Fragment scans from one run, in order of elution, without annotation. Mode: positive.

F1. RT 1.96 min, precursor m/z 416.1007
peaks <- data.frame(mass = c(79.021, 194.082, 292.084, 338.087, 99.007, 166.089, 293.083, 205.051, 125.063, 149.057, 321.081, 167.071, 337.093, 264.089),
  intensity = c(100, 47, 34, 25, 22, 10, 9, 9, 8, 8, 6, 6, 6, 6))

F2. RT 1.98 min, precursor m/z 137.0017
peaks <- data.frame(mass = c(95.009, 86.992, 95.998, 104.014, 86.003, 116.004, 125.009, 88.001, 76.997, 77.987, 87.927, 108.009, 102.951, 79.021),
  intensity = c(100, 53, 52, 23, 21, 15, 10, 8, 8, 7, 7, 7, 6, 5))

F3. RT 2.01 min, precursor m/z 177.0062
peaks <- data.frame(mass = c(95.009, 104.014, 86.002, 116.006, 96.006, 117.005, 97.004, 86.994, 105.012, 147.005, 125.013, 77.988, 76.999, 108.995),
  intensity = c(100, 42, 36, 31, 24, 19, 15, 11, 11, 10, 8, 7, 7, 6))

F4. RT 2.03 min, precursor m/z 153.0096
peaks <- data.frame(mass = c(97.007, 123.007, 110.018, 141.016, 108.992, 140.980, 118.017, 78.997, 122.968, 106.974, 101.012, 79.022, 104.995, 141.987),
  intensity = c(100, 39, 29, 26, 22, 22, 21, 20, 18, 15, 14, 14, 13, 12))

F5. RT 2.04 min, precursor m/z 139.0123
peaks <- data.frame(mass = c(97.008, 78.996, 108.991, 87.992, 91.993, 123.980, 101.993, 117.016, 122.967, 118.016, 105.043, 127.972, 99.001, 107.949),
  intensity = c(100, 17, 8, 8, 7, 7, 7, 6, 6, 4, 4, 4, 3, 3))

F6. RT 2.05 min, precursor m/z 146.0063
peaks <- data.frame(mass = c(95.009, 86.003, 134.920, 104.015, 86.994, 70.955, 72.935, 96.007, 88.911, 125.014, 88.968, 124.997, 108.961, 76.998),
  intensity = c(100, 89, 63, 50, 48, 23, 22, 21, 19, 16, 16, 16, 14, 13))

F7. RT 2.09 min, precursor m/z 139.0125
peaks <- data.frame(mass = c(97.007, 78.995, 88.990, 79.019, 122.970, 124.967, 118.015, 110.999, 123.976, 104.010, 125.959, 96.011, 90.981, 108.976),
  intensity = c(100, 80, 27, 21, 19, 17, 16, 16, 13, 13, 12, 11, 10, 10))

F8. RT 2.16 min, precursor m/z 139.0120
peaks <- data.frame(mass = c(97.007, 97.997, 78.994, 122.969, 109.013, 96.986, 79.018, 139.009, 90.976, 92.979, 104.961, 124.983, 101.005, 107.944),
  intensity = c(100, 21, 16, 16, 12, 10, 10, 10, 7, 7, 7, 6, 6, 6))

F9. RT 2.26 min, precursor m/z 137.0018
peaks <- data.frame(mass = c(86.993, 95.998, 95.009, 104.014, 86.003, 77.986, 116.006, 96.999, 87.999, 102.952, 78.996, 88.991, 118.949, 80.012),
  intensity = c(100, 67, 61, 56, 34, 30, 12, 10, 7, 7, 6, 4, 4, 3))

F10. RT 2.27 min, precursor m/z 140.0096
peaks <- data.frame(mass = c(97.007, 99.004, 78.995, 88.986, 118.944, 120.992, 95.009, 126.969, 124.964, 91.949, 107.002, 109.978, 94.977),
  intensity = c(100, 47, 34, 29, 15, 12, 12, 12, 11, 10, 10, 9, 7))

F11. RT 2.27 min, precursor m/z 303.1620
peaks <- data.frame(mass = c(95.085, 123.081, 155.027, 183.022, 137.008, 145.024, 121.102, 79.021, 238.081, 117.992, 93.066, 224.946, 156.094, 225.075),
  intensity = c(100, 66, 46, 30, 29, 26, 23, 22, 21, 21, 20, 20, 18, 16))

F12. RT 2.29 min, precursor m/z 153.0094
peaks <- data.frame(mass = c(97.006, 78.996, 141.015, 101.013, 123.009, 110.019, 109.012, 123.978, 141.986, 122.968, 108.988, 140.979, 118.014, 104.995),
  intensity = c(100, 51, 38, 26, 24, 23, 20, 18, 17, 15, 14, 14, 12, 9))

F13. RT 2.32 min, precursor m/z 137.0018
peaks <- data.frame(mass = c(86.992, 95.998, 95.010, 104.013, 116.006, 86.002, 77.986, 97.003, 88.000, 109.103, 86.023, 102.951, 79.020, 125.013),
  intensity = c(100, 75, 58, 54, 39, 27, 23, 13, 9, 8, 7, 7, 7, 6))

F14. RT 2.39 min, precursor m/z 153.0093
peaks <- data.frame(mass = c(97.007, 140.979, 101.014, 110.019, 141.014, 104.994, 123.007, 115.017, 78.996, 108.988, 142.990, 109.008, 74.929, 90.951),
  intensity = c(100, 55, 44, 42, 35, 33, 31, 26, 21, 18, 18, 17, 15, 14))

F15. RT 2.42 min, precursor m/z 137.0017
peaks <- data.frame(mass = c(95.008, 86.992, 104.013, 95.998, 77.989, 86.003, 97.000, 70.989, 88.984, 76.998, 87.997, 116.004, 94.917, 87.929),
  intensity = c(100, 100, 75, 62, 54, 43, 11, 7, 7, 7, 6, 6, 5, 5))

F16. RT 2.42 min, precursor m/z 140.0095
peaks <- data.frame(mass = c(99.003, 97.006, 124.964, 78.994, 125.001, 110.985, 108.990, 118.016, 92.988, 95.980, 128.002, 109.971, 88.996, 118.980),
  intensity = c(100, 70, 44, 26, 15, 14, 13, 11, 11, 11, 10, 10, 10, 8))

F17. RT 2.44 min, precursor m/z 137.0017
peaks <- data.frame(mass = c(95.009, 95.999, 86.993, 104.013, 116.006, 77.987, 86.001, 76.999, 102.952, 96.999, 94.983, 118.992, 86.942, 74.973),
  intensity = c(100, 98, 96, 41, 27, 20, 17, 10, 9, 7, 7, 6, 6, 5))

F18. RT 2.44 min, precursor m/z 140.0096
peaks <- data.frame(mass = c(97.007, 99.002, 124.962, 110.005, 88.990, 78.997, 124.987, 92.988, 93.969, 80.990, 127.971, 79.019, 125.973, 80.975),
  intensity = c(100, 71, 29, 23, 18, 17, 14, 12, 12, 10, 9, 8, 7, 6))

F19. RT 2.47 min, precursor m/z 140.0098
peaks <- data.frame(mass = c(97.006, 78.996, 99.003, 124.966, 78.954, 124.953, 88.993, 125.972, 125.000, 111.993, 117.016, 109.981, 137.979, 80.991),
  intensity = c(100, 83, 71, 27, 25, 20, 17, 16, 15, 15, 15, 14, 14, 10))

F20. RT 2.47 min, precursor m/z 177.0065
peaks <- data.frame(mass = c(95.009, 104.014, 116.005, 86.003, 96.006, 86.998, 126.008, 117.003, 97.005, 108.994, 105.012, 118.000, 147.005, 87.998),
  intensity = c(100, 68, 29, 27, 26, 18, 14, 14, 13, 13, 12, 12, 10, 5))

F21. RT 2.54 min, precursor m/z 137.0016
peaks <- data.frame(mass = c(95.009, 86.993, 95.998, 104.013, 116.005, 86.001, 77.987, 97.002, 90.000, 102.952, 108.983, 87.925, 87.992, 117.001),
  intensity = c(100, 94, 79, 36, 17, 15, 14, 9, 6, 6, 6, 6, 5, 5))

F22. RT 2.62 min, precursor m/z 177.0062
peaks <- data.frame(mass = c(95.009, 104.014, 116.005, 96.004, 86.003, 117.004, 105.013, 125.010, 86.994, 87.995, 147.006, 97.003, 146.007, 108.995),
  intensity = c(100, 59, 30, 28, 24, 18, 17, 14, 9, 9, 8, 8, 7, 7))

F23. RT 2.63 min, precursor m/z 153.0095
peaks <- data.frame(mass = c(97.007, 123.008, 78.997, 141.016, 140.979, 101.012, 108.988, 109.012, 122.969, 141.987, 104.994, 110.019, 123.977, 118.015),
  intensity = c(100, 51, 45, 33, 26, 21, 21, 17, 16, 15, 14, 14, 11, 8))

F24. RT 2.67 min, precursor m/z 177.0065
peaks <- data.frame(mass = c(95.009, 104.013, 86.003, 96.005, 116.005, 117.003, 86.999, 125.010, 118.000, 105.012, 87.997, 126.008, 147.005, 118.995),
  intensity = c(100, 59, 33, 30, 30, 19, 17, 14, 12, 11, 10, 10, 9, 6))

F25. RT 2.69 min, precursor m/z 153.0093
peaks <- data.frame(mass = c(97.007, 123.010, 141.015, 78.998, 101.013, 109.012, 108.989, 122.968, 140.979, 106.991, 90.980, 141.992, 106.972, 142.996),
  intensity = c(100, 48, 36, 31, 31, 30, 23, 20, 17, 16, 13, 13, 12, 9))

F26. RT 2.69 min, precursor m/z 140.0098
peaks <- data.frame(mass = c(97.008, 99.002, 88.992, 124.964, 125.972, 111.995, 79.000, 119.013, 98.014, 110.011, 110.977, 108.989, 79.021, 133.992),
  intensity = c(100, 42, 25, 25, 18, 15, 15, 14, 13, 12, 10, 10, 10, 9))

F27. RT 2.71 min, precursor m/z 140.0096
peaks <- data.frame(mass = c(99.003, 97.006, 78.997, 110.984, 117.013, 123.983, 90.983, 76.965, 124.965, 101.994, 125.974, 80.988, 78.959, 109.976),
  intensity = c(100, 96, 81, 42, 28, 21, 21, 17, 17, 14, 12, 10, 10, 10))

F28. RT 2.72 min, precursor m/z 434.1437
peaks <- data.frame(mass = c(95.049, 163.041, 99.006, 273.161, 318.139, 231.101, 121.028, 276.127, 169.054, 180.065, 226.099, 260.102, 203.102, 197.046),
  intensity = c(100, 60, 59, 53, 52, 51, 49, 47, 40, 37, 32, 30, 30, 29))

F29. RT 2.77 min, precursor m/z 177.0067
peaks <- data.frame(mass = c(95.008, 104.014, 86.003, 96.006, 116.006, 117.003, 97.004, 105.012, 125.009, 87.000, 147.007, 118.001, 126.009, 77.987),
  intensity = c(100, 51, 34, 23, 19, 15, 13, 12, 11, 10, 8, 8, 7, 6))

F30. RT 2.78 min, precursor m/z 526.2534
peaks <- data.frame(mass = c(193.086, 165.089, 163.076, 211.098, 135.081, 105.071, 107.087, 117.066, 108.057, 151.075, 195.096, 360.927, 194.086, 179.940),
  intensity = c(100, 26, 10, 9, 8, 6, 5, 4, 4, 4, 3, 3, 3, 3))

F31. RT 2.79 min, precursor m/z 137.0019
peaks <- data.frame(mass = c(95.009, 86.992, 104.013, 95.999, 86.004, 116.006, 87.996, 76.998, 77.986, 116.996, 125.010, 87.886, 87.930, 95.056),
  intensity = c(100, 78, 64, 62, 50, 24, 16, 11, 10, 6, 6, 4, 4, 4))

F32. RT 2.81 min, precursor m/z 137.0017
peaks <- data.frame(mass = c(95.009, 95.999, 86.992, 104.014, 86.003, 77.985, 116.004, 125.011, 97.006, 85.086, 87.928, 109.988, 100.990, 104.134),
  intensity = c(100, 92, 79, 72, 34, 19, 16, 15, 6, 5, 4, 4, 4, 3))

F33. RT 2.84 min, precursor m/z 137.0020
peaks <- data.frame(mass = c(95.008, 95.997, 86.993, 104.014, 86.005, 77.989, 116.004, 125.012, 97.005, 102.951, 120.984, 95.034, 76.880, 126.975),
  intensity = c(100, 75, 64, 54, 19, 19, 18, 16, 12, 6, 6, 5, 5, 5))

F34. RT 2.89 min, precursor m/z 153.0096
peaks <- data.frame(mass = c(97.007, 78.996, 101.013, 140.982, 108.991, 141.989, 79.021, 123.975, 88.996, 123.009, 104.993, 124.981, 110.020, 90.905),
  intensity = c(100, 37, 32, 24, 16, 13, 11, 9, 9, 9, 8, 7, 6, 6))

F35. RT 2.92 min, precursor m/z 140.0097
peaks <- data.frame(mass = c(97.007, 99.002, 124.963, 88.993, 122.950, 80.990, 120.978, 115.022, 104.958, 110.008, 109.979, 78.997, 117.014, 134.955),
  intensity = c(100, 81, 44, 22, 16, 16, 14, 12, 11, 11, 10, 10, 8, 6))

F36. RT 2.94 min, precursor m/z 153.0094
peaks <- data.frame(mass = c(97.007, 78.996, 140.977, 79.020, 104.996, 141.015, 139.001, 120.989, 90.979, 123.008, 74.930, 122.967, 88.995, 141.988),
  intensity = c(100, 41, 25, 19, 18, 17, 15, 15, 13, 12, 11, 10, 10, 10))

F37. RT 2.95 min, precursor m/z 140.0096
peaks <- data.frame(mass = c(97.007, 99.004, 80.992, 110.014, 124.962, 122.986, 111.024, 78.997, 119.018, 88.993, 90.989, 106.951, 134.961, 108.989),
  intensity = c(100, 81, 37, 29, 27, 23, 21, 20, 20, 17, 15, 14, 13, 13))

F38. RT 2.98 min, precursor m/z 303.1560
peaks <- data.frame(mass = c(303.158, 179.067, 271.131, 225.007, 155.020, 196.015, 116.009, 145.044, 137.009, 120.044, 183.019, 115.049, 159.079, 276.034),
  intensity = c(100, 28, 22, 20, 20, 13, 12, 10, 10, 10, 9, 9, 9, 9))

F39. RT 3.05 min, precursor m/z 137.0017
peaks <- data.frame(mass = c(95.999, 95.008, 86.992, 104.014, 116.005, 86.003, 97.003, 77.990, 125.011, 87.014, 79.018, 87.970, 107.000, 116.995),
  intensity = c(100, 73, 72, 61, 19, 18, 16, 10, 8, 4, 4, 4, 4, 4))

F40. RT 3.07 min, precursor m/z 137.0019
peaks <- data.frame(mass = c(95.009, 95.998, 86.993, 104.013, 86.002, 97.003, 116.005, 77.988, 76.999, 87.996, 99.005, 86.925, 117.002, 78.016),
  intensity = c(100, 92, 42, 27, 16, 15, 15, 14, 7, 7, 7, 6, 6, 5))

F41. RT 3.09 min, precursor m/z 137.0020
peaks <- data.frame(mass = c(95.008, 86.992, 95.998, 104.013, 77.986, 86.004, 125.010, 97.002, 87.995, 76.999, 105.002, 114.012, 102.957, 109.987),
  intensity = c(100, 93, 85, 69, 25, 24, 15, 10, 8, 6, 5, 5, 5, 4))

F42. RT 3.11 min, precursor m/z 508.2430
peaks <- data.frame(mass = c(193.087, 163.075, 328.167, 193.046, 316.163, 194.092, 298.167, 192.073, 146.055, 107.085, 317.156, 130.064, 307.090, 270.154),
  intensity = c(100, 67, 32, 27, 20, 17, 13, 13, 13, 12, 12, 11, 11, 9))

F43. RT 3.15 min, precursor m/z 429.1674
peaks <- data.frame(mass = c(265.062, 283.074, 179.026, 207.021, 343.094, 351.139, 195.022, 247.052, 263.047, 195.055, 171.017, 145.063, 235.053, 281.061),
  intensity = c(100, 73, 62, 23, 21, 20, 19, 18, 17, 17, 16, 16, 16, 16))

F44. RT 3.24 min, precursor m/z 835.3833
peaks <- data.frame(mass = c(429.190, 369.168, 430.195, 269.113, 370.171, 387.176, 270.119, 233.118, 251.105, 287.125, 173.092, 183.113, 431.200, 331.117),
  intensity = c(100, 93, 18, 16, 14, 14, 7, 7, 5, 5, 5, 4, 4, 3))

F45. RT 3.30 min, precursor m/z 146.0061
peaks <- data.frame(mass = c(134.919, 116.912, 86.995, 77.986, 104.011, 88.970, 91.949, 125.007, 117.980, 76.994, 116.982, 119.918, 92.944, 72.933),
  intensity = c(100, 32, 27, 25, 20, 19, 15, 15, 14, 14, 13, 12, 12, 11))

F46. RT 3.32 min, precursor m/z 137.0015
peaks <- data.frame(mass = c(95.009, 95.998, 86.993, 77.986, 104.014, 116.007, 86.002, 98.987, 76.999, 97.005, 125.010, 87.930, 97.995, 95.975),
  intensity = c(100, 56, 43, 28, 27, 13, 13, 9, 9, 5, 5, 4, 3, 3))

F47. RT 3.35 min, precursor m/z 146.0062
peaks <- data.frame(mass = c(95.007, 86.002, 86.994, 90.947, 95.999, 104.014, 72.937, 134.919, 106.978, 77.985, 116.007, 116.092, 105.004, 118.946),
  intensity = c(100, 97, 81, 71, 65, 61, 45, 40, 34, 27, 27, 26, 20, 19))

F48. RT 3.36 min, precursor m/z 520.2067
peaks <- data.frame(mass = c(205.049, 175.038, 147.044, 206.053, 119.046, 176.043, 209.081, 207.061, 502.217, 175.011, 148.047, 328.170, 120.049, 161.057),
  intensity = c(100, 50, 17, 10, 3, 2, 2, 2, 2, 2, 2, 1, 1, 1))

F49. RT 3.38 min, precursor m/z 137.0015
peaks <- data.frame(mass = c(95.008, 104.013, 86.991, 86.003, 95.999, 77.986, 87.928, 116.007, 87.998, 76.996, 78.989, 90.003, 125.013, 93.081),
  intensity = c(100, 62, 61, 36, 31, 22, 16, 12, 12, 9, 6, 6, 5, 4))

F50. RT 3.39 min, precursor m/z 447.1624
peaks <- data.frame(mass = c(209.081, 137.058, 347.109, 157.103, 109.063, 191.071, 151.074, 210.086, 179.070, 447.158, 185.094, 291.128, 147.041, 193.030),
  intensity = c(100, 51, 46, 33, 30, 30, 25, 24, 23, 21, 15, 15, 13, 13))

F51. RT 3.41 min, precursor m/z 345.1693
peaks <- data.frame(mass = c(199.112, 245.118, 172.085, 217.117, 163.029, 173.092, 156.078, 79.020, 223.030, 156.092, 171.080, 158.068, 86.005, 128.069),
  intensity = c(100, 95, 52, 52, 49, 44, 36, 36, 34, 33, 30, 29, 28, 27))

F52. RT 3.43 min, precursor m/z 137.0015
peaks <- data.frame(mass = c(86.994, 104.013, 95.998, 95.009, 77.986, 116.002, 71.008, 100.979, 129.009, 105.000, 118.003, 125.010, 78.994, 82.957),
  intensity = c(100, 40, 31, 30, 26, 26, 12, 11, 9, 8, 7, 7, 7, 7))

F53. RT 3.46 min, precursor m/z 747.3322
peaks <- data.frame(mass = c(385.163, 386.167, 403.173, 393.112, 387.169, 404.180, 131.085, 243.102, 93.071, 143.086, 233.118, 203.039, 83.048, 423.122),
  intensity = c(100, 17, 11, 4, 4, 3, 2, 2, 2, 2, 2, 2, 2, 2))

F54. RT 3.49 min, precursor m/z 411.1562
peaks <- data.frame(mass = c(351.135, 305.127, 195.021, 352.143, 333.127, 277.065, 107.085, 167.088, 183.079, 169.065, 249.070, 93.071, 107.047, 231.059),
  intensity = c(100, 68, 53, 48, 40, 40, 31, 30, 30, 29, 25, 23, 22, 20))

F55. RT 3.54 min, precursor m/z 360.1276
peaks <- data.frame(mass = c(282.095, 116.986, 300.159, 179.030, 247.050, 141.068, 328.154, 184.084, 169.065, 183.079, 195.004, 219.058, 88.085, 155.084),
  intensity = c(100, 58, 49, 47, 45, 45, 44, 43, 39, 37, 36, 36, 36, 35))

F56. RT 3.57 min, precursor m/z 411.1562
peaks <- data.frame(mass = c(195.019, 333.124, 351.138, 179.028, 157.099, 185.119, 352.132, 249.072, 185.096, 165.093, 79.022, 156.088, 411.155, 142.077),
  intensity = c(100, 58, 51, 38, 37, 31, 31, 28, 27, 26, 23, 23, 23, 23))

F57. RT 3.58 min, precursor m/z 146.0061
peaks <- data.frame(mass = c(95.009, 70.956, 104.013, 86.002, 134.919, 95.998, 90.947, 86.991, 77.987, 79.083, 108.957, 116.009, 109.001, 83.901),
  intensity = c(100, 36, 30, 30, 27, 25, 21, 15, 15, 15, 12, 9, 9, 9))

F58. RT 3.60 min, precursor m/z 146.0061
peaks <- data.frame(mass = c(95.010, 104.015, 86.003, 95.998, 86.990, 90.947, 134.919, 76.997, 92.932, 137.937, 86.084, 97.001, 106.994, 108.956),
  intensity = c(100, 80, 62, 58, 26, 23, 20, 17, 11, 11, 11, 11, 10, 10))

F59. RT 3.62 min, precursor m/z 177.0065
peaks <- data.frame(mass = c(95.008, 104.014, 86.003, 116.006, 96.004, 86.994, 117.003, 97.004, 105.011, 87.999, 146.005, 126.009, 147.005, 125.010),
  intensity = c(100, 50, 27, 26, 23, 13, 13, 13, 11, 10, 8, 8, 8, 7))

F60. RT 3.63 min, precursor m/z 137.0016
peaks <- data.frame(mass = c(95.009, 95.998, 86.993, 104.012, 86.005, 77.986, 97.003, 102.950, 87.998, 120.964, 107.000, 87.101, 125.011, 87.118),
  intensity = c(100, 89, 82, 44, 26, 14, 7, 7, 7, 5, 5, 5, 4, 4))

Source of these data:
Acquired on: Maxis II HD Bruker q-TOF
Preparation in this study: Pooled natural product standards from 96-well plates; single LC method for both polarities; Maxis II HD Bruker q-TOF, positive ESI, data-dependent MS/MS.
Study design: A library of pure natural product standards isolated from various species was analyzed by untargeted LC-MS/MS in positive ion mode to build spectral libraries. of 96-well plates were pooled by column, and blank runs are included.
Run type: standard
Study: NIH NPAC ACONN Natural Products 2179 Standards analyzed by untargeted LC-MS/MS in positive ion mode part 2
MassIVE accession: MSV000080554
